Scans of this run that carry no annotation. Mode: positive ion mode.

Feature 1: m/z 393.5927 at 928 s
199.0782	6
211.1102	8
213.1128	5
251.1502	11
267.1631	25
268.1487	100
269.1307	48
291.1693	5
309.1768	6
335.2445	18

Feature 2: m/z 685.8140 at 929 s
405.1620	37
583.2418	22
623.4005	28
625.4907	19
628.3036	30
641.1445	21
645.4600	22
665.8735	51
666.1865	26
683.3388	100

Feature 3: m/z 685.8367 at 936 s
421.3037	33
513.3076	32
575.4309	33
599.3165	100
600.3533	56
649.3026	64
651.4746	39
663.0324	54
665.3633	39
683.3817	77

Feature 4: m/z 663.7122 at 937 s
495.2672	30
496.2902	14
551.3162	76
552.2668	31
607.3264	100
608.2791	26

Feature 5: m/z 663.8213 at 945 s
495.2750	22
496.2295	11
511.3644	44
549.2903	6
551.2659	90
552.2858	29
553.2763	6
607.2808	100
608.2921	23
617.3593	8

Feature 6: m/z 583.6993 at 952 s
443.3724	100
444.3650	34
566.5247	21
567.5024	9

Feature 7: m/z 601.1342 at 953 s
349.1579	63
350.1256	13
459.1985	8
599.2567	100

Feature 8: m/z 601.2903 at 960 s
349.1700	18
563.3547	4
599.2266	100

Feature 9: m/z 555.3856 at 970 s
461.3584	21
462.3731	4
519.3842	100
520.3606	22
521.3869	7

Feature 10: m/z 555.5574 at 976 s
237.1339	4
371.1627	4
461.3412	22
519.3635	100
520.3937	28
528.2864	4

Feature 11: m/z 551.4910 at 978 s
253.0842	21
255.0971	16
295.1051	30
296.1630	20
323.3047	49
465.2020	21
509.4510	49
533.2107	100
534.0790	27
534.3014	19

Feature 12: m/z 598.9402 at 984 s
313.1711	27
371.1954	26
443.3567	100
444.3041	21
457.3179	39
458.3541	12
555.1373	38
555.3193	14
579.2258	22
597.2968	19

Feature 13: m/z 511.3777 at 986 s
176.9885	18
239.1695	25
283.1388	100
309.0668	22
327.1738	94
329.1159	27
455.2882	21
464.3780	27
467.2021	34
495.4156	52

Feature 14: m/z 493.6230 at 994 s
269.1631	18
381.2068	100
382.0614	13
382.3161	16
447.1815	13
472.7855	21
474.5096	11
475.2317	16
475.4664	18
477.1224	13

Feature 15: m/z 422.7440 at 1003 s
134.1046	21
148.0877	10
322.2477	8
336.2579	100
337.2659	44
338.2908	5
350.2789	8
351.2414	8

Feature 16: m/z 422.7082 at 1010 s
134.0995	11
148.1096	11
322.2314	7
323.2380	5
336.2670	100
337.2373	31
350.2910	13
351.2601	6

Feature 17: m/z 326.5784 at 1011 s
184.1871	5
186.2261	100
187.1867	11

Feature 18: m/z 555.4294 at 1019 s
297.1218	37
298.3188	34
327.1159	53
352.7554	34
371.1246	51
467.2736	39
511.1500	100
537.0539	31
538.3498	30
539.2100	30

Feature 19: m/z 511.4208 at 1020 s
256.1550	27
273.1027	25
283.2686	100
327.1229	36
328.0863	25
465.3590	19
467.1827	29
493.3518	27
494.5180	23
495.1921	59

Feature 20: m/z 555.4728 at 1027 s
283.1692	25
327.3278	26
371.1906	100
405.1342	29
414.3924	27
491.0845	26
497.2102	52
511.2762	83
536.3972	28
537.1478	25

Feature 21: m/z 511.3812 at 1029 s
256.2288	58
264.8661	19
283.1465	100
327.1730	81
378.1375	21
465.2798	47
467.1941	67
468.4378	32
494.8797	36
495.2981	62

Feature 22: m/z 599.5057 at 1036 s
176.9904	46
193.1472	46
283.1469	52
320.2097	56
371.1944	71
415.1091	81
493.2055	60
512.2004	45
555.2029	85
581.3473	100

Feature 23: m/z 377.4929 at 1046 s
183.1229	11
251.1308	41
252.1805	12
253.1809	22
269.1902	12
283.1969	18
293.1948	100
294.1885	29
297.2193	17
307.2062	23

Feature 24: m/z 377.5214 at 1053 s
157.0707	10
183.0870	9
209.1020	12
251.1433	44
252.2130	13
253.1397	19
283.2347	16
293.1778	100
294.1385	27
307.2787	16

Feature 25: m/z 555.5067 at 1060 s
265.1316	37
298.2220	41
327.1697	40
371.1427	65
386.7040	45
511.1966	83
513.2371	66
521.4929	100
536.5277	83
539.3596	54

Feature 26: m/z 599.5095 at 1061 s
311.2365	33
343.2487	28
394.2031	23
395.2226	26
415.2029	45
555.2395	73
571.4320	33
579.0443	30
580.4413	100
581.3342	89

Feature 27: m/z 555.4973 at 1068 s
479.1631	62
508.3101	35
511.2249	71
513.2727	31
521.4651	34
534.9482	34
536.3821	100
537.3837	32
538.5614	46
539.0514	30

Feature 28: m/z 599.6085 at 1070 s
394.1671	24
443.2260	21
543.3572	20
580.4065	100
580.5897	49
581.4352	61
582.5190	29
583.4725	19
584.1102	27
588.7383	22

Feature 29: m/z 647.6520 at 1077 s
235.0045	15
291.0878	12
329.1358	12
347.1056	15
385.2233	26
441.2719	100
442.2629	22
535.3087	7
591.3375	43
592.2668	14

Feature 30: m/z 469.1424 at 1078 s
335.2009	24
337.0386	22
339.1270	34
340.1374	17
342.2322	19
378.1227	19
399.2329	17
413.3051	20
419.2853	20
467.1987	100

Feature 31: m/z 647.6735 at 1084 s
235.0453	14
273.0317	9
291.0503	18
347.1393	18
385.2019	28
403.2096	11
441.2277	100
442.2346	21
591.3882	49
592.3206	15

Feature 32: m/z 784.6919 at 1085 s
481.1790	54
599.4658	100
600.5160	53
610.3968	55
611.3041	59
723.9915	53
727.2720	52
765.1616	56
767.4840	100
773.0984	97

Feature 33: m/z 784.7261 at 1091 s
423.4593	39
471.0548	48
511.3283	48
567.0530	55
599.4410	100
633.3655	39
725.9943	58
748.6880	39
749.3029	36
761.1214	52

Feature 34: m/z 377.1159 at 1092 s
159.1436	16
195.1548	13
197.1133	25
249.1559	24
251.1402	100
252.1520	24
253.1562	33
269.2338	19
293.1535	57
361.0969	18

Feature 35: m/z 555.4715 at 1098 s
371.2679	78
455.0463	75
455.2801	91
457.1756	100
465.2163	68
508.6924	57
512.2749	71
532.5765	62
537.5676	84
545.1156	94

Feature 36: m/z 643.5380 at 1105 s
502.7413	39
542.4755	49
549.8884	33
550.8852	36
567.5354	44
599.1956	100
600.2495	82
621.0225	34
625.2938	47
626.1522	35

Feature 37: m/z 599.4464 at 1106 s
425.9918	57
552.5272	72
555.1551	100
555.4680	84
573.2522	57
577.0851	46
580.5126	68
581.3552	47
585.5255	49
589.6309	69

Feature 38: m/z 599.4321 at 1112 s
467.2250	49
511.1563	66
516.7117	49
554.5098	48
555.1499	100
556.1925	73
562.4347	44
580.8389	43
581.5029	93
597.2733	54

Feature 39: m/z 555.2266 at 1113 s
361.8155	100
362.8325	52
400.4906	33
455.2287	78
479.7431	41
509.6924	34
521.9624	34
525.2854	46
539.1284	34
552.7445	71

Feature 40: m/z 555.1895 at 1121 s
359.7925	23
361.7971	40
362.8229	100
449.1228	24
455.1272	36
491.9941	27
508.8624	38
511.9873	46
522.9877	27
539.4912	24

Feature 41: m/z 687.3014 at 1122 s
361.8675	96
596.9212	61
613.5074	79
625.2083	58
643.2716	64
644.2280	72
667.7430	64
667.9852	66
669.3193	100
678.6669	67

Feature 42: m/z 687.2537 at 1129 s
370.3974	17
405.9491	13
608.0178	16
643.3249	24
646.2721	13
668.3693	22
669.1888	15
669.5728	26
677.9282	14
687.2626	100

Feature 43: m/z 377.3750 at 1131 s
157.1595	31
159.0624	39
171.0934	27
197.0338	27
237.0454	27
250.0925	19
251.1261	100
252.1131	22
253.1033	23
293.2271	41

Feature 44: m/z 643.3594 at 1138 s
301.1887	60
550.8918	68
551.3479	59
597.7261	100
598.2003	62
599.2766	70
613.0536	75
621.8569	82
632.9558	60
634.1586	57

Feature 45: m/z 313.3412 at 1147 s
117.1156	39
163.1602	64
221.2406	39
227.0552	71
228.0392	48
237.2326	42
257.1522	68
267.1400	100
286.0534	41
295.0814	45

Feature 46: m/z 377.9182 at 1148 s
157.0139	51
159.0828	54
171.1081	67
185.1113	48
199.1017	65
239.2000	51
251.2075	100
253.1361	80
293.1629	71
295.2136	82

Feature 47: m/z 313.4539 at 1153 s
103.9907	46
117.0786	83
140.0802	36
227.0843	31
240.1466	47
255.1156	50
257.1506	100
257.8046	44
267.0843	49
296.2266	46

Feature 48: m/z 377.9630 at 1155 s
159.1070	77
170.1098	38
171.0853	75
197.0673	34
199.1197	55
227.1176	35
251.1177	67
253.1247	100
295.0692	36
309.2149	52

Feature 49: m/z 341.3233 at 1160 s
111.0474	53
123.0474	47
161.1156	28
165.1153	29
167.1197	100
242.9593	46
267.2090	45
293.7405	31
300.7725	54
322.1176	33

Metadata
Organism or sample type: Fungi
MS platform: amaZon X
Study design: Crude extracts of many fungal strains isolated from plant root endosphere were profiled by UPLC-ESI-MS/MS for chemotaxonomy. Each run is a different strain in pure culture.
Preparation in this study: Crude extracts of fungal strains in pure culture analysed by UPLC-ESI-MS/MS on an amaZon X ion trap.
Setting: root endosphere isolate
Method: UPLC-ESI-MS/MS, amaZon X
Material: crude extract of pure fungal culture
Study: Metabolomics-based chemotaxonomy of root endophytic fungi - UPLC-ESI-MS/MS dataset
